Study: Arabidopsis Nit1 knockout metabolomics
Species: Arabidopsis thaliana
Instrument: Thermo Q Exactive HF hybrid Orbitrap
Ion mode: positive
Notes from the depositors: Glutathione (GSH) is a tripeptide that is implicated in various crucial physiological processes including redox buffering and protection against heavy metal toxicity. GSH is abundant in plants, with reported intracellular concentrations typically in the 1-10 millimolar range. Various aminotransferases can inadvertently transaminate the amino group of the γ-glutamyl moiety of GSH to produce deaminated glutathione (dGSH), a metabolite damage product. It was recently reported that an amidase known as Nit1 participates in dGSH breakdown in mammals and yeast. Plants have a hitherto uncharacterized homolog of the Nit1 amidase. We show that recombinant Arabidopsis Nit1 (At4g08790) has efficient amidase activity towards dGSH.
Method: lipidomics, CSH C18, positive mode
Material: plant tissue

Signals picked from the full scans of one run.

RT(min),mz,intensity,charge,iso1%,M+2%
6.09,964.6949,5.4e5,1,81,-
6.09,1001.6699,4.6e5,1,59,-
6.10,805.5815,4.8e6,1,46,13
6.10,800.6253,3.5e6,1,48,15
6.11,366.2644,1.4e6,1,28,-
6.12,200.0740,7.9e5,-,-,-
6.12,279.1526,6.9e5,-,-,-
6.12,907.5332,2.0e6,1,67,30
6.12,891.5287,7.2e5,-,-,-
6.13,219.0479,7.4e5,-,-,-
6.14,214.1021,1.2e6,-,-,-
6.14,216.0950,9.2e5,-,-,-
6.14,856.6073,7.3e5,1,58,-
6.14,536.5775,4.8e5,-,-,-
6.14,749.6647,1.3e6,-,-,-
6.17,980.6477,4.4e6,1,64,44
6.17,894.0570,9.0e5,-,-,-
6.17,615.2456,8.7e5,-,-,-
6.17,834.5313,7.0e5,-,-,-
6.17,835.5322,6.1e5,-,-,-
6.17,1090.7155,5.7e5,-,-,-
6.17,1088.7061,5.1e5,-,-,-
6.17,1072.3091,5.1e5,-,-,-
6.17,223.3888,4.8e6,2,38,-
6.17,223.6393,3.5e6,2,15,-
6.17,994.6649,2.4e6,1,87,38
6.17,893.0542,6.3e5,-,-,-
6.18,720.5537,2.0e6,-,-,-
6.18,895.6265,1.6e6,-,-,-
6.18,1008.6812,1.1e6,1,85,56
6.18,953.6030,9.2e5,1,57,-
6.19,304.2120,7.7e5,-,-,-
6.20,983.6496,7.4e5,-,-,-
6.20,878.5217,6.2e5,-,-,-
6.20,223.1303,5.5e5,-,-,-
6.20,893.4617,4.2e6,-,-,-
6.20,721.5580,8.0e5,-,-,-
6.20,569.4323,4.8e5,-,-,-
6.20,1089.7117,4.5e5,-,-,-
6.21,937.5309,6.1e5,1,85,-
6.21,751.5521,4.5e5,-,-,-
6.22,522.5980,1.6e6,1,50,-
6.22,838.6585,1.2e6,1,53,-
6.22,568.4281,7.7e5,-,-,-
6.22,684.2038,5.4e5,-,-,-
6.22,685.2048,5.0e5,1,33,-
6.22,750.6677,4.7e5,-,-,-
6.23,748.6611,2.3e6,-,-,-
6.25,915.5257,3.4e6,1,79,39
6.25,870.6225,1.3e6,1,50,19
6.25,448.8411,5.3e5,-,-,-
6.26,214.1021,1.2e6,-,-,-
6.26,896.6736,4.7e5,-,-,-
6.27,746.5712,1.2e6,1,54,-
6.27,597.5403,4.4e5,1,38,-
6.28,760.6987,2.4e6,1,59,17
6.28,939.5494,1.5e6,1,81,42
6.28,552.4331,1.3e6,-,-,-
6.28,543.4931,1.3e6,1,45,-
6.28,810.6016,1.1e6,1,45,-
6.28,766.6511,9.3e5,1,49,-
6.28,826.6776,9.1e5,1,54,-
6.28,553.4371,9.0e5,1,18,-
6.28,866.5895,8.7e5,1,67,-
6.28,203.1796,8.0e5,-,-,-
6.28,748.6156,6.7e5,-,-,-
6.28,848.6600,6.5e5,1,47,-
6.28,217.1952,6.2e5,-,-,-
6.28,353.3208,6.0e5,-,-,-
6.28,191.0706,5.7e5,-,-,-
6.28,475.4305,5.3e5,1,37,-
6.28,737.6220,4.3e6,1,55,15
6.28,812.6943,7.9e5,1,65,-
6.28,800.6607,7.5e5,1,69,19
6.28,888.5681,5.7e5,1,31,-
6.28,822.6442,4.9e5,1,38,-
6.28,759.6773,4.8e5,-,-,-
6.29,907.5341,1.2e6,1,65,24
6.30,848.2728,7.6e5,-,-,-
6.30,666.6041,4.6e5,1,50,-
6.31,552.5148,4.5e6,1,46,11
6.31,789.6169,2.5e6,1,51,15
6.31,263.2372,8.7e5,1,10,-
6.31,683.4846,7.1e5,1,48,-
6.31,152.8832,6.8e5,-,-,-
6.31,849.2739,6.6e5,-,-,-
6.31,850.2713,6.4e5,1,42,-
6.31,753.6189,6.0e5,-,-,-
6.31,153.8711,5.4e5,-,-,-
6.32,337.2741,4.6e6,1,24,5
6.32,593.5148,2.1e6,1,43,12
6.32,152.6324,1.6e6,-,-,-
6.32,214.0998,1.1e6,-,-,-
6.32,152.6364,1.0e6,2,10,-
6.32,663.4546,4.4e5,1,57,-
6.33,631.4709,2.6e6,1,36,-
6.33,867.5437,1.7e6,1,60,27
6.33,673.4561,6.3e5,1,46,36
6.34,931.5963,1.3e6,1,55,18
6.34,618.5062,8.3e5,-,-,-
6.34,782.6453,7.4e5,1,46,-
6.37,214.1057,5.4e5,-,-,-
6.39,664.5889,1.0e6,1,47,-
6.39,601.5190,5.5e5,1,40,-
6.39,657.4869,5.4e5,1,39,-
6.40,878.6706,1.9e6,1,61,18
6.40,856.6888,1.4e6,1,62,19
6.42,852.6553,2.7e6,1,46,13
6.42,794.5689,2.1e6,1,49,14
6.42,830.6730,1.8e6,1,57,19
6.42,866.6658,7.8e5,1,67,10
6.42,798.6023,6.6e5,1,46,10
6.42,407.3677,5.5e5,1,37,-
6.42,816.5498,5.2e5,1,59,-
6.42,753.6177,5.1e5,1,69,-
6.42,887.5691,4.6e5,-,-,-
6.43,442.4050,2.4e6,1,32,6
6.43,840.6497,2.1e6,1,55,17
6.43,748.6614,1.8e6,1,57,19
6.43,892.6086,1.5e6,1,38,-
6.43,578.5306,4.5e5,1,42,-
6.44,546.5125,1.8e6,1,19,-
6.45,891.5651,1.3e6,-,-,-
6.46,916.5287,4.8e6,-,-,-
6.46,545.5091,3.8e6,-,-,-
6.46,339.3054,4.4e5,1,32,-
6.47,552.5149,3.4e6,1,45,10
6.47,662.5717,7.2e5,-,-,-
6.47,279.1528,6.9e5,1,9,-
6.48,214.0804,1.5e6,-,-,-
6.49,892.5347,4.7e6,-,-,-
6.49,917.5291,2.5e6,1,40,13
6.49,410.7786,9.1e5,-,-,-
6.49,191.0707,8.9e5,-,-,-
6.49,209.0812,8.8e5,-,-,-
6.49,565.5678,8.2e5,1,38,-
6.49,820.5505,7.8e5,1,59,-
6.49,1000.7379,7.3e5,1,53,24
6.49,875.5692,7.2e5,1,48,9
6.49,223.3818,6.9e5,2,32,-
6.49,223.6324,5.0e5,-,-,-
6.49,532.4404,4.5e5,-,-,-
6.49,223.3888,4.4e5,2,26,-
6.50,980.6491,6.0e5,1,65,52
6.51,619.5300,5.8e5,-,-,-
6.52,131.1626,1.7e6,-,-,-
6.52,664.5894,1.0e6,1,39,8
6.52,411.2804,4.5e5,-,-,-
6.53,568.4286,2.7e6,-,-,-
6.53,854.6656,9.9e5,1,60,24
6.53,862.6184,9.3e5,1,80,28
6.53,657.4868,4.6e5,1,53,-
6.53,902.6104,4.5e5,1,57,-
6.54,880.6307,1.3e6,1,56,20
6.54,781.5820,1.1e6,1,43,13
6.55,165.1277,4.0e6,1,14,-
6.55,413.2669,1.1e6,-,-,-
6.55,696.5914,1.6e6,1,54,13
6.55,701.5496,6.5e5,1,40,11
6.56,858.6237,1.0e6,1,49,18
6.56,571.4433,4.7e5,-,-,-
6.57,301.1414,4.5e6,1,19,2
6.57,679.6193,3.8e6,-,-,-
6.57,737.6224,1.9e6,1,56,19
6.57,679.4327,1.1e6,1,52,13
6.57,782.6462,8.2e5,1,57,-
6.57,617.6032,6.1e5,1,33,-
6.57,760.6991,6.0e5,1,73,-
6.57,787.6019,4.7e5,-,-,-
6.58,1029.7024,6.6e5,1,70,-
6.58,805.6131,6.6e5,1,63,-
6.58,868.6433,5.0e5,1,59,-
6.59,824.6177,2.2e6,1,47,15
6.59,800.6585,1.5e6,-,-,-
6.59,434.8255,6.8e5,2,59,-
6.59,846.6001,6.7e5,1,42,-
6.60,748.6613,1.5e6,1,46,16
6.60,807.5946,6.2e5,1,52,-
6.60,753.6176,6.2e5,1,65,-
6.61,363.2688,1.5e6,1,35,-
6.61,801.6617,9.1e5,1,41,-
6.62,654.6044,4.3e6,1,45,11
6.62,702.6022,3.6e6,1,41,14
6.62,848.6597,2.5e6,1,48,19
6.62,695.6140,2.1e6,1,58,-
6.62,562.5357,2.1e6,1,41,-
6.62,676.5862,1.9e6,1,43,11
6.62,826.6781,1.8e6,1,65,27
6.62,820.5851,1.7e6,1,42,-
6.62,730.6513,1.4e6,1,62,-
6.62,327.3051,1.3e6,1,26,-
6.62,580.5462,1.1e6,-,-,-
6.62,585.5016,9.3e5,1,52,-
6.62,822.6440,8.4e5,1,71,10
6.62,285.2581,8.2e5,1,24,-
6.62,735.6068,7.5e5,1,55,-
6.62,608.5785,6.3e5,1,45,-
6.62,842.5654,4.9e5,1,69,-
6.62,411.2802,4.8e5,-,-,-
6.63,214.0743,6.9e5,-,-,-
6.65,624.5573,1.5e6,1,41,-
6.65,629.5130,7.6e5,1,53,-
6.66,131.1626,1.8e6,-,-,-
6.68,367.2678,4.9e5,-,-,-
6.68,767.6330,4.6e6,1,59,19
6.68,766.6530,3.7e6,-,-,-
6.68,191.1069,3.2e6,1,14,-
6.68,805.5899,2.0e6,1,43,-
6.68,811.6729,1.7e6,-,-,-
6.68,407.3677,1.4e6,1,29,-
6.68,599.4830,1.3e6,1,41,7
6.68,151.0756,1.2e6,-,-,-
6.68,478.3899,1.1e6,1,30,-
6.68,531.4209,1.1e6,1,28,-
6.68,339.3051,1.0e6,-,-,-
6.68,667.5458,9.7e5,1,47,20
6.68,475.4311,9.4e5,1,47,-
6.68,489.3733,9.1e5,1,37,-
6.68,205.1226,8.8e5,-,-,-
6.68,557.4365,7.2e5,-,-,-
6.68,271.2424,7.0e5,-,-,-
6.68,788.6093,7.0e5,-,-,-
6.68,848.5797,7.0e5,1,50,-
6.68,748.6155,6.8e5,-,-,-
6.68,395.3678,6.0e5,1,34,-
6.68,982.2584,5.6e5,1,95,108
6.68,355.2636,5.2e5,-,-,-
6.68,217.1952,5.2e5,-,-,-
6.68,625.4992,5.1e5,1,49,-
6.68,196.1615,5.0e5,-,-,-
6.68,847.5752,4.9e5,-,-,-
6.68,463.4304,4.8e5,1,39,-
6.68,1052.6127,4.7e5,1,67,-
6.68,395.2952,4.6e5,-,-,-
6.68,857.6040,4.6e5,-,-,-
6.68,353.3210,4.5e5,-,-,-
6.68,187.4026,4.5e5,-,-,-
6.69,480.5145,1.5e6,1,41,-
6.69,463.3578,8.1e5,1,29,-
6.69,421.3105,8.0e5,1,27,-
6.69,1029.7022,7.4e5,1,71,29
6.69,543.4936,4.6e5,1,45,-
6.70,679.6190,3.9e6,-,-,-
6.70,892.6858,3.8e6,1,54,16
6.70,738.6264,6.4e5,1,35,-
6.70,1024.7487,5.9e5,-,-,-
6.72,697.6296,1.3e6,-,-,-
6.73,576.5363,3.6e6,1,46,9
6.73,812.6190,3.4e6,1,49,17
6.73,419.3524,2.2e6,1,27,-
6.73,531.4776,1.5e6,1,38,-
6.73,698.6313,1.1e6,-,-,-
6.73,708.6510,9.9e5,1,52,-
6.73,137.1234,7.8e5,-,-,-
6.73,816.6486,7.2e5,1,69,-
6.73,692.5990,6.9e5,1,69,-
6.73,165.1276,6.6e5,-,-,-
6.73,695.6144,6.5e5,-,-,-
6.73,425.8015,5.3e5,2,51,-
6.73,693.5646,5.2e5,-,-,-
6.73,137.1268,4.9e5,-,-,-
6.73,786.6029,4.9e5,1,54,-
6.73,570.4390,4.8e5,-,-,-
6.73,862.6173,4.5e5,1,83,-
6.73,575.5161,4.5e5,-,-,-
6.74,214.1022,1.5e6,-,-,-
6.75,730.6513,4.6e5,-,-,-
6.75,425.2958,4.5e5,-,-,-
6.75,200.0740,7.7e5,-,-,-
6.75,699.6350,5.2e5,-,-,-
6.75,850.5964,4.7e5,-,-,-
6.76,217.9695,4.5e5,-,-,-
6.77,907.5957,3.7e6,1,56,21
6.78,586.5414,2.3e6,1,38,-
6.78,410.7785,5.2e5,2,60,-
6.78,591.4969,2.8e6,1,35,9
6.78,551.5041,1.4e6,1,39,-
6.78,891.5410,7.6e5,1,64,-
6.78,144.1749,5.1e5,-,-,-
6.78,934.6574,4.7e5,-,-,-
6.79,236.1679,1.8e6,-,-,-
6.80,214.0994,1.1e6,-,-,-
6.80,214.1056,5.3e5,-,-,-
6.81,786.6762,1.0e6,1,49,17
6.81,751.6391,7.7e5,1,64,12
6.81,791.6318,7.5e5,1,57,-
6.81,144.1749,4.6e5,-,-,-
6.82,156.1134,1.0e6,-,-,-
6.82,829.6561,5.8e5,1,65,18
6.83,232.1199,1.6e6,-,-,-
6.83,216.0948,1.1e6,-,-,-
6.83,233.1125,5.6e5,-,-,-
6.83,800.6560,4.5e5,1,51,-
6.84,693.5651,1.5e6,1,45,12
6.84,748.6612,1.3e6,1,52,14
6.84,869.6820,6.3e5,-,-,-
6.84,577.5196,6.2e5,1,39,-
6.85,617.5125,3.5e6,1,43,10
6.86,552.4332,5.9e5,-,-,-
6.86,688.6096,8.8e5,-,-,-
6.86,863.6960,8.1e5,1,54,17
6.86,640.5890,6.2e5,1,44,-
6.87,842.6648,3.8e6,1,53,-
6.87,894.6201,2.9e6,1,52,18
6.87,784.6613,1.7e6,1,45,-
6.87,191.1069,1.6e6,1,13,-
6.87,749.6237,1.1e6,1,56,-
6.87,916.6031,7.9e5,1,59,26
6.87,922.2915,7.7e5,1,75,81
6.87,1023.7014,7.0e5,-,-,-
6.87,1002.7540,6.5e5,1,62,-
6.87,789.6164,6.1e5,1,60,-
6.87,695.6140,5.4e5,1,49,-
6.87,769.4874,4.9e5,-,-,-
6.89,664.6251,2.9e6,1,40,10
6.89,732.6668,2.3e6,1,62,19
6.89,686.6073,1.1e6,1,46,-
6.89,714.6566,1.1e6,1,48,14
6.89,822.5654,1.0e6,1,47,13
6.89,679.6192,9.3e5,1,68,-
6.89,760.6990,5.5e5,-,-,-
6.89,808.5500,5.0e5,1,52,26
6.89,976.7381,4.7e5,1,68,17
6.90,424.7941,2.2e6,2,58,-
6.90,638.6090,2.1e6,1,49,9
6.90,848.5813,1.7e6,1,49,-
6.90,869.5591,1.6e6,1,64,-
6.90,737.6224,1.3e6,1,59,19
6.90,660.5915,1.0e6,1,42,-
6.91,617.6029,7.7e5,1,53,-
6.92,852.6747,1.1e6,1,44,-
6.93,857.6277,9.7e5,1,64,23
6.93,350.2547,7.0e5,-,-,-
6.93,704.6176,6.0e5,1,48,-
6.94,682.6355,7.5e5,1,50,10
6.94,188.0551,6.5e5,-,-,-
6.94,411.7862,1.2e6,2,58,-
6.94,228.1052,6.7e5,-,-,-
6.94,678.6026,5.4e5,-,-,-
6.94,395.3677,4.4e5,1,34,-
6.95,324.2174,3.0e6,1,21,-
6.95,850.6754,2.0e6,1,58,-
6.95,828.6938,1.7e6,1,48,18
6.95,436.3426,9.6e5,-,-,-
6.95,656.6199,8.9e5,1,48,-
6.95,281.1654,8.2e5,-,-,-
6.95,812.6179,8.1e5,1,53,-
6.95,668.6199,7.9e5,1,50,-
6.95,805.6116,5.7e5,1,47,-
6.95,690.6019,4.8e5,1,51,-
6.96,901.5487,2.4e6,1,57,28
6.96,366.2644,1.8e6,-,-,-
6.96,413.2667,1.6e6,1,29,-
6.96,887.5691,1.3e6,1,74,24
6.96,209.0811,8.5e5,-,-,-
6.96,191.0706,6.3e5,-,-,-
6.96,923.5305,5.7e5,1,61,-
6.97,666.6051,7.8e5,-,-,-
6.98,236.0741,9.7e5,1,16,-
6.99,141.0006,4.3e6,-,-,-
7.00,659.5023,5.7e5,1,57,-
7.02,648.5364,1.1e6,1,52,6
7.02,209.0811,7.8e5,-,-,-
7.03,848.6169,2.0e6,1,56,-
7.03,821.6804,1.2e6,1,54,21
7.03,870.5979,6.9e5,-,-,-
7.03,214.0742,5.3e5,-,-,-
7.05,822.6002,4.8e6,1,45,13
7.05,816.7243,4.0e6,1,65,18
7.05,906.7018,7.1e5,1,62,-
7.05,882.6452,6.6e5,1,69,-
7.05,765.6184,5.2e5,1,40,-
7.05,845.5856,5.1e5,1,28,-
7.05,884.7201,4.7e5,1,62,-
7.05,214.1056,4.6e5,-,-,-
7.06,887.5696,5.8e5,-,-,-
7.07,880.6859,2.7e6,1,45,16
7.07,868.6811,1.9e6,1,60,18
7.07,858.7044,1.9e6,1,55,18
7.07,806.5346,1.5e6,1,53,-
7.07,610.5415,8.3e5,1,41,-
7.07,615.4965,6.7e5,1,40,-
7.07,851.5999,4.5e5,-,-,-
7.07,700.6470,4.5e5,1,57,-
7.07,403.7706,4.4e5,2,43,-
7.08,844.5813,1.1e6,-,-,-
7.08,1049.7132,8.1e5,1,63,23
7.08,680.6226,4.6e5,1,33,-
7.10,679.6192,8.7e5,-,-,-
7.10,737.6227,5.1e5,1,69,-
7.11,798.6407,3.0e6,1,61,-
7.11,789.6162,2.6e6,1,54,16
7.11,749.6227,1.6e6,1,60,18
7.11,1024.7595,6.1e5,1,65,28
7.11,812.6930,5.1e5,1,58,-
7.11,805.5995,4.8e5,-,-,-
7.11,746.6097,1.6e6,-,-,-
7.13,803.5968,2.0e6,1,56,16
7.13,163.1331,1.8e6,-,-,-
7.13,214.1021,1.3e6,-,-,-
